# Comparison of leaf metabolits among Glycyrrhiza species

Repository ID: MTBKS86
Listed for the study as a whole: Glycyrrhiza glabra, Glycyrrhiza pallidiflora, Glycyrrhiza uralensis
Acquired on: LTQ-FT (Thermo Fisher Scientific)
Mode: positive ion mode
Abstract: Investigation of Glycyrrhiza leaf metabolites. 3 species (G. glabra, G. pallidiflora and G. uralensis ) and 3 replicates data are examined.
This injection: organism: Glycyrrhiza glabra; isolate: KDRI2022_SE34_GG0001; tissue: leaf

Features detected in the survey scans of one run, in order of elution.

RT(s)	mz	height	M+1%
1676	663.160	2.6e4	32
1678	869.216	4.1e4	33
1678	641.208	2.8e4	-
1680	313.571	7.1e4	22
1682	313.578	7.6e4	-
1682	649.110	6.0e4	26
1682	1253.305	5.9e4	61
1682	1275.287	5.8e4	63
1682	646.130	5.3e4	54
1682	313.582	4.2e4	-
1682	445.134	4.0e4	-
1682	649.127	4.0e4	-
1682	585.218	3.4e4	-
1682	353.568	3.2e4	-
1682	423.165	3.1e4	-
1682	565.147	3.1e4	-
1682	379.039	2.9e4	-
1682	271.188	2.6e4	-
1682	1267.357	2.6e4	57
1684	235.181	1.2e5	10
1684	579.150	1.1e5	25
1684	565.134	7.7e4	23
1684	615.129	2.4e4	-
1685	565.147	3.0e4	-
1687	462.161	8.5e4	23
1687	1193.321	4.5e4	52
1687	283.579	2.6e4	23
1689	445.134	9.5e4	31
1689	467.116	9.4e4	15
1689	649.269	8.6e4	36
1689	644.313	7.2e4	31
1689	1033.281	3.9e4	55
1689	1028.326	3.2e4	50
1689	271.188	2.5e4	-
1689	410.202	2.4e4	-
1690	1155.318	7.3e4	56
1690	549.161	6.7e4	32
1690	431.130	3.7e4	-
1690	1150.362	3.4e4	-
1690	283.586	2.7e4	-
1690	294.577	2.7e4	-
1690	1175.446	2.5e4	64
1692	449.108	5.9e4	-
1692	595.166	3.5e4	34
1692	586.145	3.0e4	60
1694	698.194	1.2e5	22
1694	992.341	8.1e4	61
1694	409.149	7.7e4	27
1694	681.136	5.2e4	25
1694	507.134	3.6e4	55
1694	681.155	3.3e4	37
1694	698.181	2.7e4	-
1694	698.161	2.5e4	32
1694	265.078	2.5e4	-
1695	997.297	8.6e4	55
1695	834.319	4.5e4	64
1695	703.149	4.2e4	52
1695	426.172	3.7e4	-
1697	431.132	1.3e5	23
1697	409.150	9.5e4	22
1697	621.182	7.9e4	30
1697	426.164	4.8e4	25
1697	839.275	4.7e4	49
1697	428.123	3.4e4	38
1697	247.097	2.7e4	-
1700	579.149	1.3e5	23
1700	579.162	6.6e4	30
1700	1009.297	5.2e4	-
1702	308.001	5.5e4	-
1702	378.025	3.9e4	-
1702	810.902	3.0e4	58
1702	601.129	2.8e4	-
1702	759.285	2.7e4	-
1702	289.586	2.7e4	-
1702	289.580	2.6e4	-
1702	739.209	2.4e4	-
1705	550.243	1.2e5	26
1707	683.183	1.0e5	33
1707	700.176	2.5e4	41
1709	705.131	2.9e4	39
1709	473.202	2.8e4	-
1709	705.152	2.7e4	42
1710	629.242	4.3e4	29
1710	521.129	4.2e4	19
1712	693.201	1.1e5	33
1712	624.287	4.9e4	40
1712	688.214	3.6e4	27
1712	591.205	3.4e4	-
1712	663.190	2.7e4	42
1714	509.166	8.4e4	23
1714	658.235	4.0e4	-
1714	786.283	3.5e4	36
1714	671.219	3.0e4	-
1714	295.093	2.9e4	-
1714	623.198	2.9e4	25
1714	688.234	2.7e4	17
1714	791.238	2.4e4	42
1716	589.192	5.3e4	23
1716	298.112	3.2e4	-
1716	434.202	2.4e4	-
1717	854.328	5.7e4	41
1717	246.118	3.6e4	-
1719	235.181	1.2e5	-
1719	465.103	1.2e5	-
1719	492.252	9.9e4	28
1719	497.208	6.1e4	15
1719	298.113	5.3e4	-
1719	971.349	4.8e4	46
1719	820.288	4.6e4	33
1719	248.601	4.1e4	24
1719	1083.492	3.0e4	74
1719	439.158	2.8e4	-
1719	457.207	2.8e4	-
1719	939.313	2.7e4	60
1719	209.154	2.6e4	-
1719	475.202	2.5e4	16
1721	475.218	1.3e5	22
1721	966.433	6.1e4	42
1721	966.394	5.3e4	46
1721	559.170	4.5e4	19
1721	971.388	3.8e4	53
1721	246.122	3.6e4	32
1721	378.032	2.5e4	-
1722	494.191	6.6e4	60
1722	248.600	4.5e4	-
1722	248.595	4.4e4	-
1722	449.108	4.2e4	-
1722	309.998	4.0e4	-
1722	519.182	3.7e4	-
1722	713.156	3.1e4	-
1722	731.297	3.1e4	59
1722	987.377	2.6e4	45
1724	355.173	2.6e4	-
1725	309.999	3.8e4	-
1727	380.032	5.4e4	-
1729	550.243	1.0e5	21
1731	810.400	3.3e4	-
1733	810.918	1.0e5	15
1733	681.295	2.5e4	-
1735	565.156	7.2e4	24
1735	619.164	3.5e4	-
1735	302.159	3.4e4	-
1735	374.145	3.3e4	-
1735	379.039	2.9e4	-
1735	597.182	2.7e4	-
1735	579.150	2.6e4	-
1738	610.285	1.1e5	-
1738	235.181	1.1e5	-
1738	1123.679	9.7e4	68
1740	302.160	7.0e4	18
1740	307.115	5.3e4	-
1740	308.001	5.0e4	-
1740	591.242	3.5e4	-
1740	304.107	2.7e4	-
1742	495.184	1.1e5	26
1742	490.228	7.1e4	23
1742	473.187	3.4e4	21
1742	481.097	2.9e4	-
1742	379.039	2.4e4	-
1744	683.151	2.9e4	37
1744	449.094	2.5e4	20
1745	683.183	1.3e5	39
1745	700.209	1.1e5	48
1745	347.168	1.0e5	-
1745	665.159	5.5e4	-
1745	380.032	5.4e4	-
1745	665.142	4.7e4	29
1745	481.098	4.4e4	-
1745	705.131	3.8e4	42
1745	705.152	3.1e4	44
1750	606.162	5.3e4	30
1750	584.180	5.0e4	40
1750	601.207	4.6e4	27
1750	484.218	3.9e4	-
1752	344.114	5.2e4	-
1752	457.241	2.4e4	-
1753	681.167	5.3e4	31
1753	827.226	3.8e4	58
1756	235.181	1.0e5	-
1756	344.122	6.3e4	-
1756	690.193	5.8e4	79
1756	375.600	3.1e4	27
1756	346.592	3.0e4	33
1756	379.039	2.4e4	-
1758	693.189	1.1e5	34
1758	344.114	8.0e4	-
1758	509.159	7.1e4	-
1758	709.166	5.6e4	26
1758	355.086	4.6e4	26
1758	1358.457	4.3e4	59
1758	1363.413	4.0e4	57
1758	715.183	3.8e4	34
1758	377.042	3.6e4	-
1758	229.411	3.1e4	-
1759	235.181	1.2e5	-
1759	671.207	2.5e4	-
1761	271.188	2.4e4	-
1762	645.273	6.3e4	32
1762	640.318	5.8e4	44
1762	380.032	4.9e4	-
